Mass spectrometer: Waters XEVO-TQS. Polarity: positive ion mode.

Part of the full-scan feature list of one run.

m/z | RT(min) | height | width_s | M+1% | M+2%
216.797 | 0.30 | 3.6e6 | 8 | - | -
216.733 | 0.30 | 3.5e6 | 7 | - | -
216.925 | 0.30 | 3.5e6 | 6 | - | -
194.908 | 0.30 | 3.4e6 | 8 | - | -
216.861 | 0.30 | 3.3e6 | 6 | - | -
216.989 | 0.30 | 3.0e6 | 9 | - | -
217.181 | 0.30 | 3.0e6 | 7 | - | -
217.245 | 0.30 | 2.7e6 | 8 | - | -
161.561 | 0.30 | 2.1e6 | 17 | - | -
216.477 | 0.30 | 2.0e6 | 10 | - | -
114.901 | 0.30 | 1.7e6 | 8 | - | -
194.844 | 0.30 | 1.6e6 | 7 | - | -
160.153 | 0.30 | 1.5e6 | 7 | - | -
218.077 | 0.30 | 1.4e6 | 9 | - | -
162.137 | 0.32 | 2.5e6 | 11 | - | -
118.549 | 0.32 | 2.5e6 | 7 | - | -
256.737 | 0.32 | 2.2e6 | 43 | - | -
119.062 | 0.32 | 2.1e6 | 12 | - | -
175.514 | 0.32 | 1.8e6 | 13 | - | -
159.577 | 0.32 | 1.6e6 | 11 | - | -
217.757 | 0.32 | 1.5e6 | 9 | - | -
119.446 | 0.33 | 2.6e6 | 36 | - | -
138.135 | 0.33 | 2.4e6 | 15 | - | -
142.999 | 0.33 | 2.3e6 | 6 | - | -
129.878 | 0.33 | 2.1e6 | 10 | - | -
75.282 | 0.33 | 2.0e6 | 11 | - | -
162.201 | 0.33 | 2.0e6 | 40 | - | -
160.217 | 0.33 | 1.9e6 | 18 | - | -
120.598 | 0.33 | 1.8e6 | 15 | - | -
115.093 | 0.33 | 1.8e6 | 5 | - | -
256.609 | 0.35 | 3.3e6 | 6 | - | -
117.909 | 0.35 | 1.7e6 | 10 | - | -
137.559 | 0.37 | 3.0e6 | 164 | - | -
131.351 | 0.37 | 2.3e6 | 8 | - | -
256.417 | 0.37 | 2.1e6 | 10 | - | -
148.312 | 0.37 | 1.6e6 | 8 | - | -
120.534 | 0.37 | 1.6e6 | 5 | - | -
115.797 | 0.37 | 1.6e6 | 5 | - | -
138.263 | 0.38 | 2.1e6 | 9 | - | -
202.140 | 0.38 | 1.8e6 | 5 | - | -
132.055 | 0.38 | 1.4e6 | 9 | - | -
120.278 | 0.40 | 2.6e6 | 6 | - | -
161.625 | 0.40 | 2.4e6 | 11 | - | -
177.370 | 0.40 | 2.3e6 | 42 | - | -
120.854 | 0.42 | 2.6e6 | 18 | - | -
256.929 | 0.42 | 2.0e6 | 21 | - | -
278.370 | 0.42 | 2.0e6 | 31 | - | -
133.271 | 0.42 | 2.0e6 | 16 | - | -
268.833 | 0.43 | 3.9e6 | 4 | - | -
163.289 | 0.43 | 2.9e6 | 14 | - | -
180.570 | 0.43 | 2.5e6 | 14 | - | -
191.579 | 0.43 | 2.2e6 | 5 | - | -
176.154 | 0.43 | 1.9e6 | 18 | - | -
143.127 | 0.43 | 1.9e6 | 18 | - | -
142.551 | 0.43 | 1.7e6 | 6 | - | -
269.090 | 0.45 | 3.5e6 | 7 | - | -
268.962 | 0.45 | 3.2e6 | 4 | - | -
268.770 | 0.45 | 3.1e6 | 4 | - | -
139.031 | 0.45 | 2.6e6 | 7 | - | -
180.442 | 0.45 | 2.3e6 | 19 | - | -
174.362 | 0.45 | 2.0e6 | 19 | - | -
191.387 | 0.45 | 1.8e6 | 8 | - | -
194.652 | 0.47 | 2.6e6 | 13 | - | -
134.295 | 0.47 | 2.3e6 | 7 | - | -
238.815 | 0.47 | 2.2e6 | 4 | - | -
256.353 | 0.47 | 2.0e6 | 18 | - | -
226.590 | 0.47 | 1.7e6 | 16 | - | -
142.807 | 0.48 | 3.3e6 | 40 | - | -
138.775 | 0.48 | 2.6e6 | 48 | - | -
260.641 | 0.48 | 2.3e6 | 6 | - | -
260.769 | 0.48 | 2.2e6 | 5 | - | -
261.025 | 0.48 | 1.8e6 | 10 | - | -
162.265 | 0.48 | 1.5e6 | 13 | - | -
238.943 | 0.50 | 3.2e6 | 5 | - | -
239.071 | 0.50 | 3.1e6 | 10 | - | -
238.879 | 0.50 | 2.4e6 | 7 | - | -
238.687 | 0.50 | 2.2e6 | 8 | - | -
239.263 | 0.50 | 2.1e6 | 6 | - | -
139.095 | 0.50 | 2.1e6 | 14 | - | -
138.967 | 0.50 | 1.9e6 | 8 | - | -
178.010 | 0.50 | 1.7e6 | 37 | - | -
260.961 | 0.50 | 1.7e6 | 10 | - | -
260.705 | 0.52 | 2.5e6 | 6 | - | -
217.629 | 0.52 | 2.2e6 | 5 | - | -
181.146 | 0.52 | 1.7e6 | 15 | - | -
173.722 | 0.52 | 1.6e6 | 10 | - | -
133.207 | 0.53 | 2.6e6 | 149 | - | -
159.641 | 0.53 | 2.5e6 | 42 | - | -
256.545 | 0.53 | 1.6e6 | 5 | - | -
218.333 | 0.55 | 3.4e6 | 25 | - | -
137.495 | 0.55 | 2.7e6 | 64 | - | -
159.705 | 0.55 | 2.7e6 | 38 | - | -
132.439 | 0.55 | 2.5e6 | 53 | - | -
142.999 | 0.55 | 2.1e6 | 8 | - | -
178.074 | 0.55 | 2.0e6 | 7 | - | -
147.160 | 0.55 | 1.9e6 | 5 | - | -
217.245 | 0.55 | 1.8e6 | 8 | - | -
217.053 | 0.55 | 1.8e6 | 7 | - | -
149.464 | 0.55 | 1.7e6 | 16 | - | -
173.786 | 0.55 | 1.7e6 | 9 | - | -
121.622 | 0.55 | 1.4e6 | 7 | - | -
180.826 | 0.57 | 3.2e6 | 96 | - | -
175.322 | 0.57 | 2.8e6 | 18 | - | -
138.199 | 0.57 | 2.4e6 | 22 | - | -
138.263 | 0.57 | 2.4e6 | 5 | - | -
111.125 | 0.57 | 2.2e6 | 48 | - | -
217.117 | 0.57 | 2.2e6 | 19 | - | -
159.513 | 0.57 | 1.8e6 | 5 | - | -
179.098 | 0.57 | 1.2e6 | 8 | - | -
180.762 | 0.58 | 2.5e6 | 36 | - | -
159.897 | 0.58 | 2.5e6 | 35 | - | -
191.259 | 0.58 | 2.4e6 | 20 | - | -
135.255 | 0.58 | 2.4e6 | 68 | - | -
256.673 | 0.58 | 2.3e6 | 26 | - | -
146.840 | 0.58 | 2.3e6 | 12 | - | -
138.839 | 0.58 | 2.0e6 | 46 | - | -
146.648 | 0.58 | 1.7e6 | 7 | - | -
124.886 | 0.58 | 1.3e6 | 8 | - | -
175.386 | 0.60 | 2.9e6 | 31 | - | -
121.046 | 0.60 | 2.4e6 | 28 | - | -
142.871 | 0.60 | 2.2e6 | 17 | - | -
194.844 | 0.60 | 2.0e6 | 8 | - | -
195.036 | 0.60 | 1.9e6 | 21 | - | -
139.799 | 0.60 | 1.7e6 | 7 | - | -
274.850 | 0.60 | 1.5e6 | 5 | - | -
110.741 | 0.62 | 3.2e6 | 24 | - | -
176.282 | 0.62 | 2.7e6 | 54 | - | -
161.945 | 0.62 | 2.7e6 | 18 | - | -
160.089 | 0.62 | 2.6e6 | 24 | - | -
142.551 | 0.62 | 2.5e6 | 7 | - | -
146.968 | 0.62 | 2.2e6 | 40 | - | -
194.972 | 0.62 | 1.8e6 | 26 | - | -
98.324 | 0.62 | 1.7e6 | 11 | - | -
121.174 | 0.64 | 2.2e6 | 17 | - | -
177.882 | 0.64 | 2.2e6 | 11 | - | -
159.385 | 0.64 | 2.1e6 | 5 | - | -
162.009 | 0.64 | 2.0e6 | 8 | - | -
120.982 | 0.64 | 2.0e6 | 33 | - | -
177.818 | 0.64 | 1.9e6 | 36 | - | -
178.650 | 0.64 | 1.9e6 | 12 | - | -
74.386 | 0.64 | 1.8e6 | 15 | - | -
111.253 | 0.64 | 1.8e6 | 15 | - | -
138.519 | 0.64 | 1.3e6 | 8 | - | -
226.590 | 0.65 | 2.5e6 | 10 | - | -
173.978 | 0.65 | 2.5e6 | 16 | - | -
142.615 | 0.65 | 2.0e6 | 14 | - | -
180.378 | 0.65 | 1.9e6 | 5 | - | -
163.353 | 0.65 | 1.7e6 | 8 | - | -
139.671 | 0.65 | 1.6e6 | 13 | - | -
139.351 | 0.65 | 1.5e6 | 10 | - | -
110.933 | 0.67 | 2.6e6 | 9 | - | -
161.881 | 0.67 | 2.4e6 | 41 | - | -
120.662 | 0.67 | 2.1e6 | 43 | - | -
282.787 | 0.67 | 2.1e6 | 12 | - | -
218.077 | 0.67 | 2.0e6 | 10 | - | -
138.583 | 0.67 | 1.9e6 | 22 | - | -
174.106 | 0.67 | 1.6e6 | 11 | - | -
121.558 | 0.67 | 1.5e6 | 10 | - | -
177.434 | 0.67 | 1.4e6 | 5 | - | -
139.607 | 0.67 | 1.3e6 | 10 | - | -
226.718 | 0.69 | 3.0e6 | 23 | - | -
256.417 | 0.69 | 2.5e6 | 19 | - | -
177.946 | 0.69 | 2.3e6 | 34 | - | -
300.772 | 0.69 | 2.3e6 | 5 | - | -
177.754 | 0.69 | 2.0e6 | 10 | - | -
178.970 | 0.69 | 1.9e6 | 11 | - | -
184.155 | 0.69 | 1.5e6 | 10 | - | -
173.146 | 0.69 | 1.4e6 | 6 | - | -
133.527 | 0.69 | 1.3e6 | 6 | - | -
143.063 | 0.70 | 2.4e6 | 27 | - | -
160.025 | 0.70 | 2.4e6 | 16 | - | -
159.577 | 0.70 | 2.3e6 | 16 | - | -
192.219 | 0.70 | 2.1e6 | 10 | - | -
192.667 | 0.70 | 1.3e6 | 11 | - | -
175.706 | 0.72 | 3.1e6 | 182 | - | -
111.061 | 0.72 | 3.0e6 | 68 | - | -
75.282 | 0.72 | 2.7e6 | 19 | - | -
181.018 | 0.72 | 2.4e6 | 53 | - | -
134.103 | 0.72 | 2.2e6 | 10 | - | -
256.993 | 0.72 | 2.0e6 | 20 | - | -
141.655 | 0.72 | 1.8e6 | 7 | - | -
110.869 | 0.74 | 3.2e6 | 25 | - | -
217.053 | 0.74 | 2.9e6 | 73 | - | -
139.159 | 0.74 | 2.6e6 | 10 | - | -
116.309 | 0.74 | 2.3e6 | 11 | - | -
110.549 | 0.74 | 2.0e6 | 22 | - | -
194.652 | 0.74 | 2.0e6 | 9 | - | -
143.191 | 0.74 | 2.0e6 | 24 | - | -
174.170 | 0.74 | 1.9e6 | 17 | - | -
164.057 | 0.74 | 1.8e6 | 6 | - | -
217.629 | 0.74 | 1.4e6 | 12 | - | -
192.411 | 0.74 | 1.3e6 | 6 | - | -
143.127 | 0.75 | 2.8e6 | 12 | - | -
181.146 | 0.75 | 2.5e6 | 19 | - | -
161.561 | 0.75 | 2.4e6 | 14 | - | -
148.312 | 0.75 | 2.1e6 | 7 | - | -
162.073 | 0.75 | 2.0e6 | 22 | - | -
300.516 | 0.75 | 1.9e6 | 17 | - | -
139.863 | 0.75 | 1.7e6 | 8 | - | -
279.330 | 0.75 | 1.5e6 | 22 | - | -
260.705 | 0.75 | 1.4e6 | 8 | - | -
138.711 | 0.77 | 2.4e6 | 21 | - | -
160.345 | 0.77 | 2.3e6 | 7 | - | -
120.854 | 0.77 | 2.3e6 | 35 | - | -
183.899 | 0.77 | 2.1e6 | 21 | - | -
146.840 | 0.77 | 1.7e6 | 14 | - | -
192.091 | 0.79 | 2.9e6 | 16 | - | -
119.062 | 0.79 | 2.7e6 | 18 | - | -
257.057 | 0.79 | 2.6e6 | 8 | - | -
161.945 | 0.79 | 2.3e6 | 12 | - | -
163.289 | 0.79 | 2.1e6 | 26 | - | -
161.433 | 0.79 | 2.0e6 | 18 | - | -
195.100 | 0.79 | 1.7e6 | 18 | - | -
178.906 | 0.79 | 1.5e6 | 25 | - | -
256.353 | 0.80 | 3.8e6 | 4 | - | -
191.643 | 0.80 | 2.4e6 | 22 | - | -
216.541 | 0.80 | 1.9e6 | 36 | - | -
121.494 | 0.80 | 1.9e6 | 26 | - | -
115.861 | 0.80 | 1.3e6 | 9 | - | -
142.743 | 0.82 | 3.3e6 | 22 | - | -
216.925 | 0.82 | 2.7e6 | 42 | - | -
226.654 | 0.82 | 2.6e6 | 32 | - | -
111.189 | 0.82 | 2.4e6 | 28 | - | -
138.967 | 0.82 | 2.1e6 | 35 | - | -
226.526 | 0.82 | 1.9e6 | 17 | - | -
258.785 | 0.82 | 1.7e6 | 9 | - | -
137.431 | 0.82 | 1.4e6 | 4 | - | -
121.942 | 0.84 | 2.9e6 | 50 | - | -
175.578 | 0.84 | 2.5e6 | 57 | - | -
138.903 | 0.84 | 2.2e6 | 42 | - | -
227.294 | 0.84 | 2.2e6 | 36 | - | -
172.698 | 0.84 | 2.1e6 | 9 | - | -
256.673 | 0.84 | 2.0e6 | 14 | - | -
183.643 | 0.84 | 1.9e6 | 17 | - | -
227.358 | 0.84 | 1.6e6 | 18 | - | -
131.735 | 0.84 | 1.5e6 | 10 | - | -
216.733 | 0.85 | 2.8e6 | 45 | - | -
119.190 | 0.85 | 2.7e6 | 13 | - | -
121.750 | 0.85 | 2.3e6 | 15 | - | -
161.369 | 0.85 | 2.2e6 | 16 | - | -
177.882 | 0.85 | 2.1e6 | 14 | - | -
139.927 | 0.85 | 2.1e6 | 13 | - | -
141.783 | 0.85 | 1.9e6 | 7 | - | -
202.012 | 0.85 | 1.9e6 | 8 | - | -
256.865 | 0.87 | 3.4e6 | 72 | - | -
161.753 | 0.87 | 3.1e6 | 70 | - | -
120.598 | 0.87 | 3.0e6 | 37 | - | -
131.991 | 0.87 | 2.0e6 | 12 | - | -
146.904 | 0.87 | 1.9e6 | 17 | - | -
119.126 | 0.87 | 1.8e6 | 28 | - | -
149.464 | 0.87 | 1.5e6 | 4 | - | -
131.543 | 0.87 | 1.4e6 | 7 | - | -
202.460 | 0.89 | 2.8e6 | 28 | - | -
274.914 | 0.89 | 2.7e6 | 7 | - | -
173.594 | 0.89 | 2.1e6 | 17 | - | -
217.117 | 0.90 | 2.9e6 | 12 | - | -
150.232 | 0.90 | 2.8e6 | 31 | - | -
256.801 | 0.90 | 2.5e6 | 50 | - | -
256.545 | 0.90 | 2.0e6 | 10 | - | -
110.677 | 0.90 | 2.0e6 | 29 | - | -
111.253 | 0.90 | 1.7e6 | 9 | - | -
111.317 | 0.90 | 1.6e6 | 6 | - | -
139.543 | 0.90 | 1.4e6 | 8 | - | -
219.294 | 0.92 | 3.0e6 | 40 | - | -
141.911 | 0.92 | 1.7e6 | 11 | - | -
282.787 | 0.92 | 1.7e6 | 8 | - | -
282.723 | 0.92 | 1.7e6 | 9 | - | -
202.780 | 0.94 | 3.3e6 | 26 | - | -
118.870 | 0.94 | 3.0e6 | 71 | - | -
137.687 | 0.94 | 2.8e6 | 83 | - | -
122.198 | 0.94 | 2.6e6 | 46 | - | -
192.155 | 0.94 | 2.5e6 | 27 | - | -
161.497 | 0.94 | 2.4e6 | 10 | - | -
164.057 | 0.94 | 2.0e6 | 7 | - | -
133.847 | 0.94 | 2.0e6 | 15 | - | -
256.417 | 0.94 | 1.9e6 | 6 | - | -
132.055 | 0.94 | 1.7e6 | 14 | - | -
283.235 | 0.94 | 1.6e6 | 8 | - | -
177.754 | 0.94 | 1.6e6 | 9 | - | -
191.259 | 0.95 | 2.6e6 | 33 | - | -
159.385 | 0.95 | 2.2e6 | 14 | - | -
146.776 | 0.95 | 1.9e6 | 11 | - | -
121.622 | 0.95 | 1.8e6 | 9 | - | -
130.070 | 0.95 | 1.7e6 | 9 | - | -
181.211 | 0.95 | 1.4e6 | 11 | - | -
180.954 | 0.97 | 2.5e6 | 80 | - | -
142.615 | 0.97 | 2.4e6 | 55 | - | -
176.218 | 0.97 | 2.4e6 | 64 | - | -
61.329 | 0.97 | 2.3e6 | 41 | - | -
160.153 | 0.97 | 1.8e6 | 22 | - | -
142.551 | 0.97 | 1.7e6 | 14 | - | -
274.786 | 0.97 | 1.5e6 | 10 | - | -
161.689 | 0.99 | 2.6e6 | 10 | - | -
143.127 | 0.99 | 2.2e6 | 13 | - | -
216.797 | 0.99 | 2.1e6 | 23 | - | -
138.391 | 0.99 | 2.1e6 | 6 | - | -
160.345 | 0.99 | 1.6e6 | 14 | - | -
159.577 | 1.00 | 2.4e6 | 26 | - | -
180.506 | 1.00 | 2.2e6 | 19 | - | -
130.006 | 1.00 | 2.1e6 | 8 | - | -
195.036 | 1.00 | 1.8e6 | 11 | - | -
115.733 | 1.00 | 1.8e6 | 5 | - | -
147.096 | 1.00 | 1.5e6 | 18 | - | -
176.154 | 1.02 | 3.3e6 | 22 | - | -
177.498 | 1.02 | 2.1e6 | 19 | - | -
226.590 | 1.02 | 2.0e6 | 9 | - | -
194.908 | 1.02 | 1.7e6 | 17 | - | -
150.360 | 1.02 | 1.6e6 | 13 | - | -
256.353 | 1.02 | 1.6e6 | 12 | - | -
99.284 | 1.02 | 1.6e6 | 9 | - | -
139.863 | 1.02 | 1.5e6 | 6 | - | -
146.584 | 1.04 | 3.1e6 | 10 | - | -
191.387 | 1.04 | 3.0e6 | 19 | - | -
161.561 | 1.04 | 1.4e6 | 8 | - | -
137.431 | 1.04 | 1.3e6 | 11 | - | -
173.786 | 1.05 | 1.9e6 | 11 | - | -
146.456 | 1.05 | 1.9e6 | 15 | - | -
227.166 | 1.07 | 2.8e6 | 67 | - | -
121.174 | 1.07 | 2.5e6 | 17 | - | -
139.031 | 1.07 | 2.4e6 | 72 | - | -
165.913 | 1.07 | 1.8e6 | 4 | - | -
120.726 | 1.09 | 2.4e6 | 120 | - | -
141.719 | 1.09 | 2.3e6 | 16 | - | -
146.648 | 1.09 | 2.3e6 | 27 | - | -
166.105 | 1.09 | 2.2e6 | 4 | - | -
180.442 | 1.09 | 1.9e6 | 33 | - | -
139.735 | 1.09 | 1.9e6 | 7 | - | -
138.327 | 1.09 | 1.8e6 | 10 | - | -
138.199 | 1.10 | 2.3e6 | 70 | - | -
173.914 | 1.10 | 2.1e6 | 20 | - | -
173.658 | 1.10 | 1.8e6 | 46 | - | -
172.762 | 1.10 | 1.6e6 | 13 | - | -
226.654 | 1.12 | 2.6e6 | 22 | - | -
216.605 | 1.12 | 2.5e6 | 28 | - | -
173.978 | 1.12 | 2.3e6 | 12 | - | -
175.322 | 1.12 | 2.1e6 | 24 | - | -
161.433 | 1.12 | 2.0e6 | 5 | - | -
125.078 | 1.12 | 1.9e6 | 7 | - | -
174.042 | 1.12 | 1.6e6 | 9 | - | -
125.014 | 1.12 | 1.6e6 | 11 | - | -
132.375 | 1.12 | 1.6e6 | 24 | - | -
194.844 | 1.12 | 1.5e6 | 28 | - | -
177.562 | 1.12 | 1.5e6 | 9 | - | -
194.780 | 1.12 | 1.5e6 | 10 | - | -
256.609 | 1.14 | 3.1e6 | 12 | - | -
110.741 | 1.14 | 2.9e6 | 92 | - | -
256.993 | 1.14 | 2.7e6 | 27 | - | -
183.963 | 1.14 | 2.1e6 | 29 | - | -
138.263 | 1.14 | 2.0e6 | 28 | - | -
256.737 | 1.14 | 1.9e6 | 74 | - | -
122.262 | 1.14 | 1.8e6 | 20 | - | -
180.890 | 1.15 | 2.9e6 | 75 | - | -
177.370 | 1.15 | 2.6e6 | 45 | - | -
191.643 | 1.15 | 2.3e6 | 19 | - | -
178.138 | 1.15 | 2.2e6 | 5 | - | -
146.968 | 1.15 | 1.9e6 | 8 | - | -
121.558 | 1.15 | 1.5e6 | 9 | - | -
178.842 | 1.15 | 1.3e6 | 10 | - | -
216.861 | 1.17 | 3.1e6 | 56 | - | -
160.025 | 1.17 | 2.6e6 | 113 | - | -
116.309 | 1.17 | 2.4e6 | 40 | - | -
146.712 | 1.17 | 1.7e6 | 8 | - | -
120.790 | 1.19 | 2.7e6 | 26 | - | -
160.217 | 1.19 | 2.6e6 | 30 | - | -
121.046 | 1.19 | 2.4e6 | 31 | - | -
138.711 | 1.19 | 2.2e6 | 32 | - | -
133.719 | 1.19 | 2.1e6 | 12 | - | -
274.978 | 1.19 | 1.5e6 | 8 | - | -
117.973 | 1.19 | 1.4e6 | 8 | - | -
159.833 | 1.20 | 2.5e6 | 87 | - | -
75.282 | 1.20 | 2.2e6 | 23 | - | -
192.731 | 1.20 | 2.1e6 | 19 | - | -
217.181 | 1.22 | 2.5e6 | 33 | - | -
177.626 | 1.22 | 2.3e6 | 17 | - | -
177.690 | 1.22 | 2.0e6 | 9 | - | -
216.541 | 1.22 | 1.9e6 | 10 | - | -
143.191 | 1.22 | 1.9e6 | 8 | - | -
179.098 | 1.22 | 1.5e6 | 17 | - | -
146.840 | 1.22 | 1.5e6 | 11 | - | -
202.588 | 1.24 | 3.7e6 | 13 | - | -
176.282 | 1.24 | 3.2e6 | 8 | - | -
256.289 | 1.24 | 3.2e6 | 31 | - | -
217.117 | 1.24 | 3.0e6 | 57 | - | -
119.446 | 1.24 | 2.4e6 | 100 | - | -
161.561 | 1.24 | 2.4e6 | 14 | - | -
194.780 | 1.24 | 2.3e6 | 12 | - | -
173.466 | 1.24 | 2.0e6 | 12 | - | -
131.863 | 1.24 | 1.8e6 | 18 | - | -
300.580 | 1.24 | 1.8e6 | 7 | - | -
256.353 | 1.24 | 1.5e6 | 15 | - | -
120.534 | 1.24 | 1.5e6 | 12 | - | -
159.705 | 1.25 | 2.3e6 | 21 | - | -
110.677 | 1.25 | 2.3e6 | 71 | - | -
138.519 | 1.25 | 1.8e6 | 29 | - | -
183.835 | 1.25 | 1.7e6 | 9 | - | -
162.137 | 1.25 | 1.5e6 | 13 | - | -
300.388 | 1.25 | 1.5e6 | 8 | - | -
133.783 | 1.25 | 1.4e6 | 19 | - | -
138.647 | 1.27 | 2.5e6 | 30 | - | -
256.609 | 1.27 | 2.1e6 | 18 | - | -
